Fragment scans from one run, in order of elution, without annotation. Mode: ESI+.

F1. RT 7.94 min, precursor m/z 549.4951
high [20 to 50%]: 379.3906; 449.2275; 471.3616; 493.2534; 523.2625 | top [over 50%]: 421.2375; 433.1992; 494.2677; 521.2516; 522.2525

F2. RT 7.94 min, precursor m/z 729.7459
high [20 to 50%]: 215.1372; 348.1803; 606.1479; 645.4882 | top [over 50%]: 184.0761; 271.1613; 422.2511; 568.5046; 726.4639; 727.4686

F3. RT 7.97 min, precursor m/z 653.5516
mid [5 to 20%]: 459.3750; 504.2121 | high [20 to 50%]: 477.3560; 493.2232; 506.2272; 564.2358; 651.4105 | top [over 50%]: 552.2338; 553.2308; 651.2432

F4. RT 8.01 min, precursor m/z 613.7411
high [20 to 50%]: 173.1603; 343.2332; 363.2962; 387.2502; 433.2839; 497.3963; 610.9506 | top [over 50%]: 541.8747; 611.3898; 611.4371

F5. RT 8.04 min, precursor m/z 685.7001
high [20 to 50%]: 168.0766; 278.2185; 441.2607; 491.3045; 618.3727; 636.3194; 668.4789; 683.4440 | top [over 50%]: 392.8308; 683.4090

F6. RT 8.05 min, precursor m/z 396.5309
high [20 to 50%]: 318.7224; 366.9923 | top [over 50%]: 172.0703; 305.9471; 356.7571; 363.0082; 376.6754; 377.0190; 382.3557; 383.3563

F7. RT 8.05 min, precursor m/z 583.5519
top [over 50%]: 159.9480; 456.2666; 463.2102; 483.2684; 507.4677; 509.2496; 525.2987; 537.2469; 546.1448; 551.2665

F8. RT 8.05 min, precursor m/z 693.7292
high [20 to 50%]: 256.1641; 263.1281; 298.9224; 302.2481; 457.3097 | top [over 50%]: 219.0994; 437.1780; 497.3143; 691.4016; 691.4770

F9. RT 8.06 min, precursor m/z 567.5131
top [over 50%]: 313.2706; 362.9262; 421.2025; 443.2951; 465.2224; 479.2554; 509.2282; 520.2451; 521.2518; 549.2578

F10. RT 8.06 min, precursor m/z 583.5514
high [20 to 50%]: 109.0623; 436.2115; 463.2189; 492.7485; 495.2329; 509.2541; 537.2472 | top [over 50%]: 536.2457; 551.2537; 555.2957

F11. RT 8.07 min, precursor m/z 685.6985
high [20 to 50%]: 126.0567; 243.1119; 418.2538; 436.1101; 502.2508; 583.4810; 644.3112 | top [over 50%]: 149.0572; 633.3724; 683.4399

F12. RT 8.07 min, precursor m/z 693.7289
top [over 50%]: 129.0727; 256.8688; 261.2211; 381.2054; 437.1814; 497.3109; 555.7672; 559.1169; 690.4612; 691.4628

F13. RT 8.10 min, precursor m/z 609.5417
high [20 to 50%]: 142.9378; 476.2007; 505.2189; 521.2523; 592.2675 | top [over 50%]: 477.2287; 531.2360; 532.2461; 550.2571; 559.2351

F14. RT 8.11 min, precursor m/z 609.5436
high [20 to 50%]: 477.2273; 485.2272 | top [over 50%]: 476.2185; 503.2475; 515.2453; 531.2363; 532.2431; 549.2478; 550.2588; 559.2335

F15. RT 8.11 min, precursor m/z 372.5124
mid [5 to 20%]: 276.8930 | high [20 to 50%]: 88.0760; 111.0791; 157.1546; 214.9478; 251.1132; 295.2202; 354.3336 | top [over 50%]: 106.0855; 311.2954

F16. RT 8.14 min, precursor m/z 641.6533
top [over 50%]: 110.0432; 149.0570; 176.8908; 178.0120; 375.1762; 391.1724; 402.2536; 540.2138; 559.4120; 639.4133

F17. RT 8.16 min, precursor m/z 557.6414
high [20 to 50%]: 163.1474; 250.9804; 286.2515; 495.3578; 527.3825; 555.2696 | top [over 50%]: 496.3640; 525.3666; 554.3538; 555.3608

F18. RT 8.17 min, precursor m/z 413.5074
top [over 50%]: 135.1191; 146.1055; 253.1951; 259.2051; 274.1117; 349.2221; 356.1901; 361.2099; 371.1747; 395.2801

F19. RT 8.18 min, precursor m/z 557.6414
high [20 to 50%]: 136.0761; 221.0970; 267.1982; 428.5181; 442.8092; 526.3715; 527.3755; 528.3901 | top [over 50%]: 495.3515; 525.3653

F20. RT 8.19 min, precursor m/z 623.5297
high [20 to 50%]: 492.2456; 501.2277; 519.2423; 563.2292; 621.4999; 621.6387 | top [over 50%]: 477.2332; 491.2057; 536.2403; 537.2542

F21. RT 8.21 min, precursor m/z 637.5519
mid [5 to 20%]: 226.9512; 555.3398; 588.2583 | high [20 to 50%]: 456.2286; 522.2297; 547.2238; 551.2222; 577.2477 | top [over 50%]: 546.2256; 550.2220

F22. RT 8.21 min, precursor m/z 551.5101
high [20 to 50%]: 264.2638; 345.2531; 446.2069; 460.2259; 478.2418; 523.2704; 524.2693; 534.2402; 535.2602 | top [over 50%]: 533.2501

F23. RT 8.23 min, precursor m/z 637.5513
mid [5 to 20%]: 552.2189; 563.2354 | high [20 to 50%]: 505.2528; 518.2318; 547.2259; 551.2266; 577.2437; 578.2470 | top [over 50%]: 546.2248; 550.2186

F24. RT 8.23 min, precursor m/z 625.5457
high [20 to 50%]: 466.2374; 474.2432; 492.2119; 494.2594 | top [over 50%]: 491.2031; 493.2520; 538.2550; 539.2597; 565.2486; 623.2577

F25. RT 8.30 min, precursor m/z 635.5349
high [20 to 50%]: 516.2104; 548.2050; 549.2054; 632.5298 | top [over 50%]: 504.2469; 544.2130; 545.2134; 575.2196; 632.4234; 633.4434

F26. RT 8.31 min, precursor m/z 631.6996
high [20 to 50%]: 193.1674; 311.1968; 503.2384; 516.2096; 549.2140; 576.2375 | top [over 50%]: 203.0513; 544.2084; 548.2068; 572.1913

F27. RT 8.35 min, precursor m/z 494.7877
top [over 50%]: 197.1931; 269.3002; 275.1143; 356.9042; 360.1482; 419.3165; 423.2168; 453.2968; 466.3059; 492.3706

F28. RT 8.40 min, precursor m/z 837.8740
high [20 to 50%]: 315.1037; 343.1354; 498.3066; 640.3601; 834.4863 | top [over 50%]: 497.3050; 569.3307; 639.3688; 679.4012; 803.5170

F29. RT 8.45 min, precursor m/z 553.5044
high [20 to 50%]: 266.2816; 302.2449; 419.1844; 449.1923; 536.4967 | top [over 50%]: 142.9384; 420.2031; 550.6302; 551.2571; 551.3492

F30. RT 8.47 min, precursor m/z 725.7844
top [over 50%]: 236.9430; 264.9680; 275.1405; 313.1837; 425.3313; 476.1365; 492.4123; 585.4431; 722.5137; 723.4378

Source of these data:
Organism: Cyanobacteria
MS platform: maXis
Preparation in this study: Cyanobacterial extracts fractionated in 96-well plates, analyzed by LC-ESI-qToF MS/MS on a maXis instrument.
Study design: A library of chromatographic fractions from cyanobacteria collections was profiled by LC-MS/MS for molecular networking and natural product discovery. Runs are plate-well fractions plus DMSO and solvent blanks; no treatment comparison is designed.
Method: LC-ESI-qToF MS/MS, maXis
Data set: Cyanobacteria
Accession: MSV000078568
